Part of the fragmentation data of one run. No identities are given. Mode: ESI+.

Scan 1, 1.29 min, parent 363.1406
86.034 13
110.070 11
129.102 7
150.054 8
167.105 10
260.103 48
278.112 29
279.115 8
304.092 100
305.095 16

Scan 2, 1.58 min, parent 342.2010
110.071 19
132.043 39
136.075 20
151.061 22
194.067 17
242.092 23
259.118 56
284.114 83
302.124 42
327.119 100

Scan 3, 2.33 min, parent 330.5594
84.081 7
144.043 7
162.054 100
163.058 11
202.016 13
220.027 10
246.007 23
264.016 22
268.190 11
282.027 20

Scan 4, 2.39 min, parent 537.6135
162.054 100
163.058 10
190.049 30
208.059 51
246.006 26
264.017 28
282.028 27
453.059 66
454.063 15
471.071 15

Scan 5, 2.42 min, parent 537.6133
162.054 100
163.057 9
190.049 29
208.059 40
246.006 22
264.017 21
282.028 25
453.060 55
454.061 13
471.070 11

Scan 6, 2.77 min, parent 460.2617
72.081 11
129.101 17
157.096 11
158.092 9
159.112 100
160.115 10
175.116 17
187.106 24
244.127 16
259.139 13

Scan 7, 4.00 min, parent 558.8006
86.096 20
155.116 24
159.090 24
183.110 24
200.137 100
228.132 42
234.142 23
258.105 16
347.226 13
357.173 14

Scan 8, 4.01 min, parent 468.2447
110.070 17
156.074 34
271.140 7
285.156 17
343.162 19
344.169 100
345.173 28
429.081 6
466.287 12
468.246 13

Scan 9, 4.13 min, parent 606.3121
120.079 9
206.115 100
207.118 15
277.188 65
278.190 11
440.250 71
441.247 23
458.260 52
459.263 16
606.311 22

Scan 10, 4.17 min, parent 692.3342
130.063 96
159.089 100
180.100 40
187.141 39
235.115 33
303.166 30
331.147 31
343.160 27
345.101 38
346.255 40

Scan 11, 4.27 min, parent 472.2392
166.084 10
168.063 7
180.099 100
181.102 12
303.166 13
347.157 21
348.140 17

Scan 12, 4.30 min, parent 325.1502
93.068 8
105.069 9
107.084 8
109.062 8
123.040 14
123.080 9
144.079 100
145.080 9
152.069 8
154.122 11

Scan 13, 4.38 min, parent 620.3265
206.115 100
250.104 53
277.188 73
363.187 22
454.265 77
455.262 29
472.275 52
477.984 27
540.000 77
558.012 24

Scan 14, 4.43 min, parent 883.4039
315.130 14
323.088 68
324.091 13
422.156 13
439.181 44
440.185 13
493.191 11
589.249 21
617.243 100
618.246 41

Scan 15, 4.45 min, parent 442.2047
137.058 100
179.068 16
250.141 46
267.167 18
323.087 51
353.244 23
371.252 19
422.156 15
439.180 19
440.257 15

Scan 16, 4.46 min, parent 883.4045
315.129 27
323.087 65
324.092 16
422.155 20
439.182 59
440.185 16
493.192 17
589.246 17
617.242 100
618.246 37

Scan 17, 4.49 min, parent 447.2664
110.069 22
136.060 51
137.059 30
231.044 100
243.083 28
248.068 33
319.107 30
351.181 23
445.247 23
447.264 81

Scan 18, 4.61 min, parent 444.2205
72.081 5
137.057 100
138.061 10
179.068 6
219.063 5
250.140 21
267.166 16
327.118 5
398.191 7
426.185 5

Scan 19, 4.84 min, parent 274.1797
120.079 26
134.095 19
196.109 33
198.088 21
199.097 22
212.103 39
213.110 19
254.113 31
257.102 30
272.124 100

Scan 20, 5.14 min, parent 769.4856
95.084 8
109.100 6
123.115 7
137.131 10
173.130 5
209.151 8
279.228 100
280.232 21
355.260 13
373.270 5

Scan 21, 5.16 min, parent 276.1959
81.069 6
93.068 8
95.085 12
107.084 9
121.099 8
163.145 12
173.047 7
201.044 100
202.047 7
219.054 25

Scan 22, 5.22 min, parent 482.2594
158.094 33
169.131 19
176.104 100
188.141 31
245.161 30
289.188 88
317.176 58
335.184 70
353.196 26
427.242 23

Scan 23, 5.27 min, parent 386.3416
135.115 25
147.115 23
157.100 20
159.114 21
335.233 22
350.301 100
351.305 35
353.243 36
367.328 46
371.253 23

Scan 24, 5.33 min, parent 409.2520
95.084 5
107.084 6
119.083 6
147.115 7
159.114 6
187.144 5
335.231 8
353.242 13
407.235 10
409.251 100

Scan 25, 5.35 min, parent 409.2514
95.085 10
107.084 9
133.098 8
147.116 7
159.114 8
185.129 6
335.230 9
353.243 17
407.234 12
409.251 100

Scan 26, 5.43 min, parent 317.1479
121.088 7
138.089 8
180.099 100
181.102 11
204.030 21
206.047 18
222.042 23
224.057 14
240.052 15
242.067 7

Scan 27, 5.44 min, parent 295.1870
108.080 16
123.042 34
126.088 15
131.071 40
151.111 17
154.072 11
164.071 15
166.083 100
180.099 97
181.102 13

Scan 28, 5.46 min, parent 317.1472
121.087 13
124.074 16
138.089 18
180.099 100
181.103 7
204.031 27
206.046 33
222.040 27
224.056 19
240.052 16

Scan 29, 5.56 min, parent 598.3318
162.053 100
163.056 11
180.100 4
190.047 40
191.050 5
208.057 52
209.061 7
355.259 5

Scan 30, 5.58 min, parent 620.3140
230.039 71
393.966 22
415.968 12
455.981 20
475.988 23
477.984 36
540.001 100
541.003 11
558.012 32
620.311 42

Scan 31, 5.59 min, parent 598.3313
162.052 100
163.056 12
180.100 5
190.047 35
191.051 5
208.057 43
209.061 6
355.259 6
595.339 4

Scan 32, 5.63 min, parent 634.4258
444.305 5
460.302 14
462.316 100
463.320 31
464.323 6
634.424 14

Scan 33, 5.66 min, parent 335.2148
95.084 5
105.067 5
107.085 7
125.056 5
147.114 5
159.116 6
246.001 6
277.137 5
317.202 5
335.216 100

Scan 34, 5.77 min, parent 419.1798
107.084 16
125.933 18
161.128 18
228.044 99
323.193 84
331.222 22
355.217 100
356.219 16
357.276 22
419.179 55

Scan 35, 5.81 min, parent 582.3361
128.048 4
146.058 100
147.062 11
174.052 58
175.056 7
192.063 64
193.065 8
355.259 7
579.343 5

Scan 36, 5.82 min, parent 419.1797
125.933 15
126.943 8
261.142 11
323.192 66
324.194 13
331.220 20
355.218 100
356.221 11
373.227 10
419.178 58

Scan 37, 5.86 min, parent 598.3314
162.053 100
163.056 11
190.047 48
191.051 6
208.057 75
209.061 9
355.259 43
356.263 13

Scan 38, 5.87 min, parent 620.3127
230.040 100
231.042 11
393.967 8
413.261 30
414.264 8
475.987 7
477.985 12
540.000 37
558.011 11
620.313 83

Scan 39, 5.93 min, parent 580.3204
146.058 100
162.053 61
174.052 46
190.047 42
192.062 61
208.058 45
335.214 21
355.258 77
356.261 16
577.333 18

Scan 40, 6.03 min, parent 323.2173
95.084 7
123.042 100
124.046 12
133.101 8
145.099 10
151.110 7
157.099 6
159.113 7
163.074 11
211.146 6

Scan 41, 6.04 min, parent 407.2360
147.116 10
161.131 14
215.175 14
247.166 15
261.180 8
275.196 10
339.264 12
357.274 77
358.276 21
407.235 100

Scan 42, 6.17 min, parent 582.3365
128.048 4
146.058 100
147.061 11
174.052 68
175.056 8
192.063 87
193.066 10
245.149 4
355.259 64
356.262 20

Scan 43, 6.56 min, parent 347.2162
95.085 8
107.084 4
109.101 4
123.042 100
133.097 4
137.057 5
163.072 10
305.246 5
333.236 9
347.215 13

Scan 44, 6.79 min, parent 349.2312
119.084 4
123.040 6
161.130 4
209.111 8
235.122 4
277.176 4
307.259 15
335.259 7
347.252 6
349.230 100

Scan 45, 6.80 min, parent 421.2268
146.979 50
159.115 7
165.088 9
203.041 10
221.051 28
321.141 70
322.142 14
419.192 8
419.273 7
421.226 100

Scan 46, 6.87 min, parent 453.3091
115.036 67
121.099 33
123.040 29
133.099 54
165.088 100
181.080 39
191.104 29
209.075 55
267.117 30
317.237 47

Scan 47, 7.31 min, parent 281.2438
81.070 4
99.044 5
123.081 10
133.102 4
135.113 5
149.023 4
223.094 6
279.114 7
281.244 100

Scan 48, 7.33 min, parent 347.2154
123.043 8
133.030 5
137.092 5
179.141 5
209.107 5
345.204 6
347.215 100

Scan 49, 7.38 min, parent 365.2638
107.084 4
109.102 5
123.042 100
124.046 6
209.075 4
305.244 7
321.277 17
333.237 11
349.270 9
363.183 4

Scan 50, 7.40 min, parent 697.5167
123.042 2
209.076 1
223.091 1
293.210 1
307.224 1
323.143 1
512.349 2
694.485 2
695.440 2
697.516 100

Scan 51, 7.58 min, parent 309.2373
83.049 67
95.085 55
123.041 100
131.083 96
179.033 54
179.065 72
251.086 66
278.241 96
307.146 69
307.216 79

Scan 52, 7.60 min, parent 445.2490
90.976 20
123.040 24
151.074 9
181.081 14
237.106 11
255.119 7
377.260 100
378.266 27
443.214 7
443.330 33

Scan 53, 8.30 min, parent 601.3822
123.040 10
137.057 9
183.061 9
195.094 8
209.079 9
237.107 11
283.109 10
599.281 8
599.421 11
601.383 100

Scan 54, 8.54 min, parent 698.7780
117.090 5
123.040 9
133.084 6
137.054 7
181.081 9
195.096 6
197.075 9
209.077 6
237.103 7
698.778 100

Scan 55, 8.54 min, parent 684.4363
89.058 4
123.040 3
137.055 4
181.080 3
267.120 2
681.344 3
682.429 2
682.629 4
682.819 3
684.436 100

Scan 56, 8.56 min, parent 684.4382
89.058 7
123.039 11
137.054 4
197.077 3
237.105 4
681.445 3
682.420 8
682.617 3
682.818 3
684.437 100

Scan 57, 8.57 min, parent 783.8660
123.041 2
237.108 1
253.100 1
380.244 1
780.256 1
780.515 3
780.758 2
781.480 2
781.527 2
783.864 100

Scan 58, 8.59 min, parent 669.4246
123.040 8
133.084 3
165.051 3
179.068 3
197.078 4
209.077 4
223.090 4
255.117 3
667.918 3
669.425 100

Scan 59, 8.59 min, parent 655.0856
123.038 4
195.095 2
237.109 2
641.172 3
651.930 14
652.183 22
652.429 16
652.688 8
652.933 5
655.085 100

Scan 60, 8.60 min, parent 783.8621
123.039 3
181.080 2
253.099 2
762.158 4
762.480 3
762.820 3
780.263 2
780.515 3
780.762 3
783.864 100

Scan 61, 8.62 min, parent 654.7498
117.090 4
137.053 5
195.098 4
651.931 25
652.181 28
652.430 35
652.687 18
652.935 9
653.180 7
654.750 100

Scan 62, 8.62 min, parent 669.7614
123.039 17
181.082 13
197.075 11
237.105 11
311.147 12
625.398 14
651.930 12
652.181 9
667.434 11
669.759 100

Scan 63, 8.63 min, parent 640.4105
137.055 3
179.066 3
181.080 3
184.887 3
197.075 3
255.118 3
293.134 3
329.160 4
637.387 4
640.411 100

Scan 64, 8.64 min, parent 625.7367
393.966 5
455.983 4
477.986 9
540.000 14
540.999 12
558.008 5
622.023 86
623.025 100
624.028 22
625.734 64

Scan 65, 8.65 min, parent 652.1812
123.041 12
137.054 10
193.080 10
197.075 8
253.102 9
255.117 10
626.404 8
649.455 18
650.411 15
652.181 100

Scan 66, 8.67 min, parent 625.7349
393.969 5
455.984 5
477.985 8
539.999 16
541.001 9
558.014 4
622.021 87
623.026 100
624.026 18
625.734 61

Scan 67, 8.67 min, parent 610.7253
123.040 12
181.084 6
197.074 7
200.949 17
221.109 5
237.106 4
251.120 4
253.101 5
255.119 5
610.724 100

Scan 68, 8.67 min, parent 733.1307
89.059 4
123.037 6
306.275 5
729.477 5
729.962 9
730.210 4
730.461 8
730.703 6
731.488 4
733.133 100

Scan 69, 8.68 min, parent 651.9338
123.040 18
181.080 20
197.075 20
625.727 19
626.060 20
649.404 35
649.490 22
649.737 29
650.070 21
651.931 100

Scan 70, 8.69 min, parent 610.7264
123.040 9
137.056 4
165.051 5
181.081 6
193.082 4
197.075 5
200.949 18
237.104 4
253.102 4
610.724 100

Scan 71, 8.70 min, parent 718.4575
123.039 4
137.055 2
147.101 2
181.081 2
197.076 2
209.078 3
699.460 3
699.959 4
715.442 3
718.458 100

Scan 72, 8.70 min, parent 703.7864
133.084 3
181.081 2
197.075 2
209.076 3
226.952 2
699.958 2
700.213 5
700.465 2
700.757 2
703.783 100

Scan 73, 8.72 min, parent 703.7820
89.059 2
123.038 2
133.084 3
137.054 2
226.947 5
699.961 3
700.209 5
700.468 5
701.440 2
703.783 100

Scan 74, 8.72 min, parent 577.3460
123.039 5
184.888 3
193.083 3
197.077 5
235.126 3
255.112 3
329.153 3
574.411 5
575.416 9
577.344 100

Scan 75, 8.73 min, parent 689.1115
115.074 2
123.040 3
329.154 2
355.256 3
686.420 3
686.747 2
686.924 2
687.455 2
687.512 2
689.106 100

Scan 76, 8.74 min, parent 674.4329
123.040 3
133.086 2
197.079 2
200.949 4
670.952 2
671.408 4
671.462 3
671.744 2
671.923 2
674.433 100

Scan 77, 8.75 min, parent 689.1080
123.040 3
137.056 2
253.104 2
329.151 3
355.261 3
686.171 2
686.429 8
686.681 3
687.434 3
689.107 100

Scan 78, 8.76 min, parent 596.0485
123.039 8
184.888 8
197.076 6
237.105 8
252.872 8
593.391 14
593.641 22
593.894 14
594.142 8
596.049 100

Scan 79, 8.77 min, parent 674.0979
123.039 5
133.085 2
181.082 4
200.949 4
336.921 3
670.944 5
671.442 5
671.669 3
671.926 3
674.098 100

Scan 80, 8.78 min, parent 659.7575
123.039 2
137.055 2
313.162 2
641.171 4
641.428 4
641.677 2
656.732 2
657.411 3
657.459 3
659.755 100

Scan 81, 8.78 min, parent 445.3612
123.040 16
137.057 6
177.085 9
195.096 5
197.076 8
209.078 5
255.119 5
313.158 6
443.344 7
445.360 100

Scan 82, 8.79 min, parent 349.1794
123.040 6
209.076 5
221.112 6
223.093 5
237.108 4
259.130 5
291.227 5
293.132 5
347.167 7
349.179 100

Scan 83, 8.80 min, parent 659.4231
123.038 3
641.178 3
641.422 3
641.673 2
655.921 2
656.421 2
657.073 3
657.466 4
657.912 3
659.421 100

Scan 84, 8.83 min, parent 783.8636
737.469 2
737.807 2
780.011 2
780.260 2
780.511 4
781.010 1
781.494 5
781.829 4
782.166 3
783.864 100

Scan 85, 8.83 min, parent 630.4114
123.041 5
181.080 4
195.095 3
197.077 4
331.099 7
627.387 5
627.447 4
627.721 3
628.451 3
630.409 100

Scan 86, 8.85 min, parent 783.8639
117.089 2
737.475 2
737.807 3
780.261 4
780.509 5
780.761 2
781.012 2
781.497 3
781.835 2
783.864 100

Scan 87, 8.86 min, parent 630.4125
123.039 7
181.081 4
195.097 4
197.075 4
627.383 4
627.448 5
628.392 9
628.644 9
628.895 6
630.407 100

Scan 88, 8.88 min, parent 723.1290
89.060 2
123.040 2
133.084 2
710.463 2
710.722 3
710.968 3
721.115 2
721.470 24
721.555 2
723.130 100

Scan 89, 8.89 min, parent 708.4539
123.040 3
195.096 1
293.131 1
688.453 2
688.701 2
688.960 2
705.447 1
706.437 2
706.774 2
708.453 100

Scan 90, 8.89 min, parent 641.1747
123.040 15
209.079 7
267.116 8
615.398 20
615.729 13
616.068 9
628.897 10
639.402 57
639.651 32
641.175 100

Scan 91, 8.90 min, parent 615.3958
123.041 5
137.055 6
181.080 6
193.081 3
221.114 4
329.153 3
612.405 4
613.347 4
613.434 3
615.395 100

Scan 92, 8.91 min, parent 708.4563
123.040 3
177.109 2
193.080 2
197.079 2
403.185 2
688.446 2
688.703 2
688.951 2
689.205 2
708.453 100

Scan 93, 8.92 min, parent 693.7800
123.040 2
133.086 1
137.056 2
226.947 1
690.183 1
691.093 2
691.455 3
691.635 2
692.280 2
693.779 100

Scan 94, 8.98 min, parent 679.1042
123.040 3
133.083 3
200.948 7
665.165 3
675.921 4
676.170 8
676.420 9
676.677 3
677.449 12
679.103 100

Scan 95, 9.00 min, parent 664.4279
123.040 4
137.054 2
255.120 2
661.415 2
661.457 2
661.616 2
661.807 2
662.019 2
662.216 2
664.429 100

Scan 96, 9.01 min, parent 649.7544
123.040 3
137.056 2
197.077 2
295.147 2
329.153 3
629.909 2
630.420 2
647.415 3
647.461 4
649.751 100

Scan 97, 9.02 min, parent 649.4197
117.090 2
123.040 4
137.056 2
179.104 2
197.078 3
255.115 3
630.418 3
647.068 3
647.420 4
649.419 100

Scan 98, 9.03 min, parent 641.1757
123.041 6
137.055 6
181.083 5
193.081 4
197.071 4
237.107 5
339.133 4
620.400 6
639.404 8
641.173 100

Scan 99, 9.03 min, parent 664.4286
123.041 5
184.885 4
200.947 3
329.158 3
621.412 3
652.179 3
652.434 2
661.403 3
661.493 4
664.427 100

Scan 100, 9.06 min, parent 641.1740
123.040 7
195.095 5
197.075 5
620.071 10
620.400 7
620.735 6
621.141 9
621.406 5
621.638 5
641.172 100

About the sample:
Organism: Mus musculus
Mass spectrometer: maXis
Study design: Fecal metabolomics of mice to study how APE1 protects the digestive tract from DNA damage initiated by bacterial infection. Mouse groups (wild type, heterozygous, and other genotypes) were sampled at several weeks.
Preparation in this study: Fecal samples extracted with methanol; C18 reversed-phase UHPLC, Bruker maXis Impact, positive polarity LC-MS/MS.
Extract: methanol
Material: feces
Method: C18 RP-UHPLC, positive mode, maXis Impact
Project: SEED Mouse Fecal
